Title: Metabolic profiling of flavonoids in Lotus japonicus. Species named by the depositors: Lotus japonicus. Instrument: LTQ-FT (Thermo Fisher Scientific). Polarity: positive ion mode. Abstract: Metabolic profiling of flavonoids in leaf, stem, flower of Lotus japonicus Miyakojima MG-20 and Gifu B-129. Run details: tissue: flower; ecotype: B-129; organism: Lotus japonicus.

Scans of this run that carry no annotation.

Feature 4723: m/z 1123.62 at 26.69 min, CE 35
	994.54;75
	995.61;45
	1037.73;41
	1065.65;999
	1066.65;589
	1067.71;179
	1105.63;235
	1106.67;146
	1107.66;49

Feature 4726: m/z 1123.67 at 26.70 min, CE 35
	863.52;30
	994.62;69
	995.63;46
	1037.65;42
	1065.68;999
	1066.64;601
	1067.59;203
	1095.73;31
	1105.68;243
	1106.70;147
	1107.64;56

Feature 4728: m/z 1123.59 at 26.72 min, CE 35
	994.56;67
	995.57;36
	1037.59;46
	1065.59;999
	1066.60;599
	1067.60;206
	1095.55;33
	1105.68;220
	1106.61;150
	1107.58;52

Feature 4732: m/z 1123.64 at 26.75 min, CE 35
	994.58;56
	995.60;44
	1065.59;999
	1066.66;604
	1067.73;189
	1105.65;252
	1106.65;144
	1107.82;38

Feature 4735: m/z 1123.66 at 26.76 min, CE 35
	994.55;78
	995.58;54
	1037.65;35
	1065.65;999
	1066.63;556
	1067.75;182
	1105.69;220
	1106.69;150
	1107.80;52

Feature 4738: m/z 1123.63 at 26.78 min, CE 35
	994.65;68
	995.67;38
	1037.67;48
	1065.61;999
	1066.64;587
	1067.64;172
	1095.62;33
	1105.66;222
	1106.69;144
	1107.75;44

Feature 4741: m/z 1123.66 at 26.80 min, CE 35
	994.60;75
	995.65;34
	1037.68;34
	1065.68;999
	1066.65;608
	1067.64;184
	1105.66;233
	1106.69;140
	1107.70;52

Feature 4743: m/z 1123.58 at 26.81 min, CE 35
	994.51;65
	995.61;40
	1037.61;32
	1065.62;999
	1066.61;640
	1067.61;193
	1105.65;229
	1106.67;155
	1107.60;47

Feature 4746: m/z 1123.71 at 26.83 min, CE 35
	994.65;93
	995.61;48
	1037.62;50
	1065.60;999
	1066.62;653
	1067.70;183
	1105.62;242
	1106.61;169
	1107.67;40

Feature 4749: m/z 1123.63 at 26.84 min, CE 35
	994.60;82
	995.62;44
	1037.61;43
	1065.62;999
	1066.61;639
	1067.71;178
	1095.57;33
	1105.57;220
	1106.61;160
	1107.72;44

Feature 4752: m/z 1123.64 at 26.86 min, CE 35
	994.61;73
	995.59;35
	1037.66;36
	1038.62;30
	1065.61;999
	1066.63;607
	1067.61;199
	1095.65;32
	1105.65;244
	1106.68;158
	1107.64;58

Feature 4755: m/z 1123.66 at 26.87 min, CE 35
	994.59;70
	995.61;38
	1037.66;39
	1065.61;999
	1066.63;596
	1067.63;188
	1095.68;31
	1105.67;236
	1106.65;149
	1107.76;50

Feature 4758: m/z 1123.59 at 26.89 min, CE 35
	994.69;62
	995.63;38
	1037.57;42
	1038.56;32
	1065.65;999
	1066.62;590
	1067.68;181
	1095.61;32
	1105.66;222
	1106.65;173
	1107.66;49

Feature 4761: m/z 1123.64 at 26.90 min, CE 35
	994.54;52
	995.55;50
	1037.65;38
	1038.63;36
	1065.62;999
	1066.60;643
	1067.72;173
	1105.63;231
	1106.71;140
	1107.72;38

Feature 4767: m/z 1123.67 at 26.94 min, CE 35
	994.62;85
	995.52;39
	1037.71;43
	1065.65;999
	1066.61;568
	1067.59;194
	1105.63;216
	1106.63;136
	1107.62;61

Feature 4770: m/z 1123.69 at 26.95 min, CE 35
	994.56;71
	995.60;49
	1037.64;32
	1065.64;999
	1066.65;605
	1067.72;206
	1095.66;35
	1105.62;218
	1106.69;161
	1107.82;51

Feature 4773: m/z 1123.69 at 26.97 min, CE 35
	863.51;31
	994.54;75
	995.56;41
	1065.66;999
	1066.69;670
	1067.66;174
	1095.69;36
	1105.76;237
	1106.71;136
	1107.71;55

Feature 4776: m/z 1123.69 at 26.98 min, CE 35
	994.52;71
	995.62;44
	1065.66;999
	1066.65;602
	1067.65;197
	1105.66;222
	1106.69;160
	1107.62;48

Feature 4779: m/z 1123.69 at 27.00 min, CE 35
	994.64;69
	995.60;42
	1065.56;999
	1066.61;604
	1067.61;190
	1105.66;251
	1106.67;172
	1107.66;43

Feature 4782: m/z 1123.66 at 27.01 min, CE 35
	994.69;78
	995.66;42
	1037.61;41
	1038.47;31
	1065.61;999
	1066.59;644
	1067.63;203
	1105.67;258
	1106.65;176
	1107.74;61

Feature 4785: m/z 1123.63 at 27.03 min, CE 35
	863.50;32
	994.57;69
	995.57;40
	1037.57;32
	1038.71;37
	1065.63;999
	1066.68;599
	1067.70;174
	1095.67;37
	1105.66;235
	1106.68;158
	1107.78;46

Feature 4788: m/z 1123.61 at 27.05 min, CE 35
	994.56;65
	995.57;32
	1037.68;33
	1065.61;999
	1066.59;603
	1067.60;185
	1105.64;239
	1106.68;157
	1107.66;50

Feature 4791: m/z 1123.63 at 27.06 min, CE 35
	994.52;77
	995.58;48
	1037.76;40
	1065.65;999
	1066.64;661
	1067.70;179
	1095.64;40
	1105.64;238
	1106.68;163
	1107.80;53

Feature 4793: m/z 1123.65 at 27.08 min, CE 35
	994.60;66
	995.59;38
	1037.63;38
	1065.59;999
	1066.60;607
	1067.62;169
	1095.62;38
	1105.60;223
	1106.70;144
	1107.64;39

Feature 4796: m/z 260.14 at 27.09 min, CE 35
	97.97;999
	99.06;64
	140.11;32
	242.16;321
	243.18;40

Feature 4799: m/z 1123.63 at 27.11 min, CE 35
	863.44;30
	994.60;79
	995.54;52
	1037.64;38
	1065.65;999
	1066.65;675
	1067.74;187
	1095.64;47
	1105.70;262
	1106.70;172
	1107.73;42

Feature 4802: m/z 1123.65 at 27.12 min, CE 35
	994.61;79
	995.65;50
	1065.58;999
	1066.62;613
	1067.73;167
	1095.66;33
	1105.65;216
	1106.67;153
	1107.73;53

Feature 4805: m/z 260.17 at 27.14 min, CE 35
	97.96;999
	99.05;56
	140.03;37
	242.23;305
	243.21;44

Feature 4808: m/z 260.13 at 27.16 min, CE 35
	97.96;999
	99.00;54
	140.04;31
	242.16;345
	243.10;36

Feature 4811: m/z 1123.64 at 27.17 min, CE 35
	994.51;76
	995.64;38
	1037.70;37
	1065.67;999
	1066.66;601
	1067.68;159
	1095.62;41
	1105.69;236
	1106.69;139
	1107.71;46

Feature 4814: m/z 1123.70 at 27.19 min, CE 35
	994.68;66
	995.68;45
	1065.58;999
	1066.61;600
	1067.78;169
	1105.68;231
	1106.66;162
	1107.79;53

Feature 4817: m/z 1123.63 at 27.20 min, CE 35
	994.57;63
	995.64;48
	1037.67;33
	1065.61;999
	1066.65;617
	1067.63;163
	1095.63;32
	1105.63;236
	1106.69;162
	1107.70;46

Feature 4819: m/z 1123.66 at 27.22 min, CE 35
	994.60;84
	995.60;33
	1037.61;36
	1065.60;999
	1066.67;562
	1067.64;151
	1095.62;33
	1105.62;227
	1106.71;136
	1107.80;42

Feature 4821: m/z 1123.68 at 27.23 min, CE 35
	994.61;62
	995.65;40
	1037.68;35
	1038.66;31
	1065.66;999
	1066.65;584
	1067.69;203
	1105.71;195
	1106.67;159
	1107.74;62

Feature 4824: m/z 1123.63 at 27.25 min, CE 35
	994.47;63
	995.56;44
	1037.68;37
	1065.63;999
	1066.66;621
	1067.73;167
	1095.61;41
	1105.63;234
	1106.67;143
	1107.74;57

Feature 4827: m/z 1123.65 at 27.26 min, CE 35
	994.55;74
	995.57;40
	1065.61;999
	1066.59;686
	1067.66;197
	1105.67;209
	1106.69;138
	1107.58;48

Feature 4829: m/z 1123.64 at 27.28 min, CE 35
	994.63;73
	995.67;41
	1037.68;35
	1065.66;999
	1066.67;624
	1067.62;180
	1095.59;42
	1105.65;241
	1106.65;162
	1107.64;69

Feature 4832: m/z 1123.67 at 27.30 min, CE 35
	994.59;69
	995.60;44
	1037.71;49
	1065.61;999
	1066.59;556
	1067.65;180
	1095.62;33
	1105.60;261
	1106.65;135
	1107.76;36

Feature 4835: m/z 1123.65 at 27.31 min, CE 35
	994.55;61
	995.62;38
	1037.70;44
	1065.59;999
	1066.64;599
	1067.62;179
	1105.63;245
	1106.64;135
	1107.69;55

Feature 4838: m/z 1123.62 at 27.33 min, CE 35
	994.59;84
	995.63;36
	1037.68;48
	1065.66;999
	1066.64;608
	1067.66;181
	1095.66;36
	1105.66;253
	1106.66;155
	1107.77;56

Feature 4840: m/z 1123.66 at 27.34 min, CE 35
	994.55;77
	995.59;52
	1037.65;40
	1065.63;999
	1066.66;644
	1067.66;190
	1095.61;34
	1105.62;239
	1106.65;162
	1107.66;51

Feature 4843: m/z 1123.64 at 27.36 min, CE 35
	994.54;72
	995.65;42
	1065.63;999
	1066.65;608
	1067.63;187
	1095.65;35
	1105.67;255
	1106.61;144
	1107.73;56

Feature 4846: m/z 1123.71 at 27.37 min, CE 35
	994.59;74
	995.56;46
	1037.61;38
	1065.66;999
	1066.64;596
	1067.72;195
	1105.68;246
	1106.69;161
	1107.70;55

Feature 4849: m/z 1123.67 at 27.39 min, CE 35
	994.60;65
	995.62;52
	1037.60;47
	1065.64;999
	1066.67;602
	1067.62;203
	1095.72;30
	1096.84;36
	1105.72;257
	1106.74;131
	1107.78;53

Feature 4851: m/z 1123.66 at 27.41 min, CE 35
	994.63;67
	995.61;37
	1037.67;48
	1038.62;30
	1065.56;999
	1066.64;629
	1067.64;197
	1095.71;40
	1105.62;246
	1106.65;126
	1107.68;45

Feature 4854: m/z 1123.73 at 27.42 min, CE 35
	994.54;101
	995.58;53
	1037.59;47
	1038.58;30
	1065.60;999
	1066.69;655
	1067.73;200
	1095.68;31
	1105.63;268
	1106.67;163
	1107.79;63

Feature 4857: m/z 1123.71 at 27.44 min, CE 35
	994.60;81
	995.59;40
	1037.62;37
	1065.61;999
	1066.60;629
	1067.59;223
	1095.61;41
	1105.62;226
	1106.71;144
	1107.72;55

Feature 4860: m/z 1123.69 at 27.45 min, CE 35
	994.62;68
	995.60;46
	1037.67;40
	1065.61;999
	1066.64;613
	1067.63;184
	1105.62;246
	1106.64;135
	1107.61;49

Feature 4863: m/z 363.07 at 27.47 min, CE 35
	346.09;999
	347.11;137

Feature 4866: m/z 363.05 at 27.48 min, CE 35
	346.13;999
	347.17;112

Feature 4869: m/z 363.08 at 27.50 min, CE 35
	346.12;999
	347.17;119

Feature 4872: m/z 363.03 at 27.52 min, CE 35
	346.14;999
	347.21;111

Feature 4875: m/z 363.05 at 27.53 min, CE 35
	346.14;999
	347.17;147

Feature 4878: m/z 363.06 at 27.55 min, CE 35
	346.10;999
	347.20;150

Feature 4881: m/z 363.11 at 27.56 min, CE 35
	346.09;999
	347.21;144

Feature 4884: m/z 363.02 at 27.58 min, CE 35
	346.13;999
	347.16;107

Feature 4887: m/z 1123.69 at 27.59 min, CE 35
	994.62;68
	995.55;47
	1037.66;48
	1065.64;999
	1066.65;604
	1067.62;199
	1095.64;39
	1105.66;243
	1106.66;155
	1107.62;49

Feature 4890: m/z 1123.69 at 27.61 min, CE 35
	863.45;33
	994.62;60
	995.60;50
	1065.62;999
	1066.66;607
	1067.72;242
	1095.73;41
	1105.66;220
	1106.65;161
	1107.69;49

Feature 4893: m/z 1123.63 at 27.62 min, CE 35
	994.54;67
	995.58;46
	1065.60;999
	1066.63;590
	1067.65;169
	1095.65;31
	1105.65;214
	1106.67;140
	1107.65;44

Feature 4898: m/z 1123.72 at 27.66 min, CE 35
	994.55;57
	995.57;41
	1037.64;44
	1038.70;33
	1065.64;999
	1066.64;590
	1067.65;223
	1105.66;212
	1106.68;140
	1107.66;59

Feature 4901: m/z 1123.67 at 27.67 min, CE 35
	994.66;71
	995.56;52
	1037.71;38
	1065.68;999
	1066.65;627
	1067.74;222
	1105.65;222
	1106.67;137
	1107.73;60

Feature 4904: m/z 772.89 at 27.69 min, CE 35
	303.12;726
	449.03;999
	610.92;296

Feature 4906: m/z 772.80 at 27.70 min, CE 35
	303.11;740
	448.99;999
	610.85;303
